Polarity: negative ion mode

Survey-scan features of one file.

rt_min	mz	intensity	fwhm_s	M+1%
3.41	934.080	2.8e1	3	-
3.41	226.879	2.6e1	4	-
3.42	546.978	5.5e1	3	-
3.42	448.824	1.7e1	4	-
3.42	172.829	1.0e1	4	-
3.44	208.035	3.5e1	3	-
3.44	386.120	2.3e1	3	-
3.48	102.946	1.7e1	8	-
3.48	162.978	1.2e1	4	-
3.48	103.920	9.1e0	4	-
3.48	551.169	3.0e1	3	-
3.48	145.931	5.1e0	5	-
3.50	134.870	1.0e1	5	-
3.50	146.935	7.1e0	5	-
3.52	183.015	2.0e1	18	-
3.52	784.151	2.0e1	6	-
3.52	117.928	9.9e0	5	-
3.53	429.143	2.1e1	2	-
3.53	132.868	6.2e0	6	-
3.54	102.949	2.7e1	4	-
3.54	173.872	6.8e0	4	-
3.55	293.124	3.1e1	3	-
3.55	134.866	1.0e1	4	-
3.55	168.832	9.1e0	4	-
3.55	452.008	4.1e0	5	-
3.56	146.943	9.7e0	7	-
3.57	448.045	3.3e1	5	-
3.58	145.933	8.1e0	4	-
3.59	206.966	9.1e0	4	-
3.59	451.063	1.6e1	8	-
3.59	168.842	1.2e1	4	-
3.61	901.267	3.1e1	2	-
3.62	491.125	1.3e1	2	-
3.63	315.029	2.7e1	4	-
3.63	118.997	6.1e0	2	-
3.64	170.834	1.4e1	7	-
3.64	103.920	1.2e1	5	-
3.65	784.137	1.8e1	7	-
3.66	132.871	8.1e0	4	-
3.66	152.901	7.1e0	4	-
3.66	217.865	6.1e0	3	-
3.67	684.264	1.1e1	3	-
3.67	136.863	7.1e0	4	-
3.68	134.867	1.4e1	5	-
3.69	521.203	6.1e1	3	-
3.69	137.006	3.8e1	6	-
3.69	581.183	2.2e1	2	41
3.69	117.929	5.8e0	5	-
3.70	115.921	7.1e0	3	-
3.71	455.096	2.6e1	8	-
3.71	575.166	7.1e0	3	-
3.73	102.947	2.1e1	9	-
3.74	385.113	4.2e1	3	-
3.74	937.049	1.8e1	2	-
3.75	857.141	4.7e1	3	67
3.75	830.087	2.9e1	2	-
3.75	849.129	1.6e1	2	-
3.75	890.094	1.2e1	3	-
3.75	835.115	1.2e1	3	-
3.75	445.007	2.6e1	3	-
3.75	948.052	1.0e1	3	-
3.75	115.917	8.1e0	3	-
3.76	118.995	8.1e0	4	-
3.76	162.984	8.1e0	4	-
3.80	152.894	1.5e1	4	-
3.80	537.178	9.1e0	6	-
3.81	173.868	6.1e0	4	-
3.83	396.172	6.2e1	3	-
3.83	511.971	5.5e1	5	-
3.83	811.296	4.2e1	5	-
3.83	536.006	3.9e1	3	-
3.83	518.985	3.6e1	3	-
3.83	600.081	3.4e1	3	-
3.83	389.118	3.1e1	4	-
3.83	857.121	1.3e1	5	-
3.83	115.921	6.1e0	3	-
3.84	526.046	5.9e1	4	-
3.84	179.069	5.3e1	3	-
3.84	520.011	4.9e1	5	-
3.84	756.143	4.8e1	2	-
3.84	191.031	4.5e1	3	-
3.84	879.145	4.3e1	4	-
3.84	924.067	3.8e1	4	-
3.84	813.208	3.7e1	3	-
3.84	970.073	3.4e1	3	-
3.84	784.144	2.0e1	11	-
3.84	172.827	1.4e1	13	-
3.84	897.110	1.4e1	3	-
3.85	221.082	6.3e1	4	-
3.85	528.028	5.4e1	4	-
3.85	484.029	4.3e1	3	-
3.85	869.156	3.7e1	4	-
3.85	881.149	3.5e1	2	-
3.85	443.045	3.3e1	4	-
3.85	277.073	2.3e1	4	-
3.85	113.025	1.8e1	3	-
3.86	193.054	1.4e1	5	-
3.86	170.833	1.3e1	7	-
3.86	372.048	1.5e1	5	-
3.88	102.946	1.1e1	2	-
3.88	567.071	9.1e0	3	-
3.92	494.069	6.2e1	6	-
3.92	226.883	1.8e1	5	-
3.92	1001.271	1.3e1	3	-
3.92	229.017	8.1e0	5	-
3.92	557.017	4.9e1	3	-
3.92	877.157	4.3e1	4	-
3.92	499.056	3.8e1	4	-
3.92	627.934	3.2e1	3	-
3.93	498.079	3.4e1	3	-
3.93	152.897	2.9e1	5	-
3.93	695.130	2.4e1	4	-
3.93	694.122	1.2e1	4	-
3.94	537.003	1.4e1	5	-
3.94	502.031	1.1e1	4	-
3.95	115.918	1.3e1	4	-
3.97	170.833	1.8e1	4	-
3.97	473.999	5.9e1	3	-
3.97	530.021	3.3e1	4	-
3.97	535.980	2.3e1	3	-
3.98	164.045	4.5e1	3	-
3.98	183.015	1.8e1	16	-
3.99	325.093	4.4e1	3	-
3.99	265.076	4.3e1	5	-
3.99	723.110	1.5e1	3	-
3.99	121.027	1.4e1	3	-
4.00	357.135	5.9e1	4	33
4.00	769.210	2.6e1	5	-
4.00	720.076	1.0e1	2	-
4.01	667.181	5.1e1	5	-
4.01	102.949	1.4e1	8	-
4.02	510.051	5.1e1	3	-
4.02	829.341	1.3e1	3	-
4.03	492.096	3.2e1	5	-
4.03	101.023	1.7e1	5	-
4.03	433.205	5.3e1	3	-
4.03	551.172	4.3e1	4	-
4.03	447.055	2.4e1	6	-
4.03	134.870	1.3e1	6	-
4.03	231.071	1.1e1	2	-
4.04	991.362	6.1e1	4	45
4.04	193.050	6.0e1	4	-
4.04	115.922	6.4e0	4	-
4.05	145.928	9.1e0	5	-
4.06	355.104	2.7e1	3	-
4.07	811.316	1.2e1	5	-
4.07	172.831	1.0e1	5	-
4.07	117.929	9.1e0	6	-
4.07	190.920	7.1e0	5	-
4.07	100.930	7.1e0	4	-
4.08	507.163	1.8e1	2	-
4.08	102.948	1.9e1	5	-
4.08	179.056	8.1e0	5	-
4.09	387.214	4.1e0	5	-
4.10	134.986	8.3e0	6	-
4.11	431.202	8.7e0	4	-
4.11	591.157	6.1e0	5	-
4.12	137.008	5.2e1	16	-
4.12	170.835	1.4e1	4	-
4.12	173.872	1.1e1	6	-
4.13	552.172	1.6e1	4	-
4.14	800.127	5.1e0	5	-
4.14	482.037	5.1e0	5	-
4.14	325.091	5.1e0	4	-
4.14	883.154	4.1e0	3	-
4.15	648.158	5.3e1	5	-
4.15	1342.342	4.2e1	5	-
4.15	651.138	6.1e0	4	-
4.16	460.135	4.2e1	4	-
4.16	433.201	1.9e1	5	-
4.16	581.183	1.0e1	5	-
4.17	369.083	5.0e1	3	-
4.17	825.238	3.7e1	5	-
4.17	532.121	1.0e1	4	-
4.18	567.120	1.2e1	5	-
4.18	218.870	9.1e0	4	-
4.18	162.978	8.1e0	5	-
4.18	450.059	4.1e0	4	-
4.19	389.122	1.8e1	4	-
4.19	477.048	1.7e1	3	-
4.19	172.834	1.0e1	7	-
4.19	563.093	4.4e1	4	-
4.20	533.160	3.3e1	4	-
4.22	551.175	3.9e1	4	-
4.22	172.867	7.0e0	4	-
4.22	307.164	5.1e0	4	-
4.23	438.178	4.9e1	4	-
4.23	771.221	9.9e0	3	-
4.24	591.257	4.2e1	3	-
4.24	193.047	7.1e0	5	-
4.25	115.918	8.8e0	5	-
4.26	647.074	5.6e1	4	-
4.26	501.010	2.2e1	3	-
4.26	701.071	1.4e1	3	-
4.26	688.066	8.1e0	5	-
4.27	915.276	2.5e1	5	-
4.27	101.026	2.2e1	5	-
4.27	793.995	1.0e1	4	-
4.27	372.034	9.1e0	4	-
4.28	744.042	1.4e1	3	-
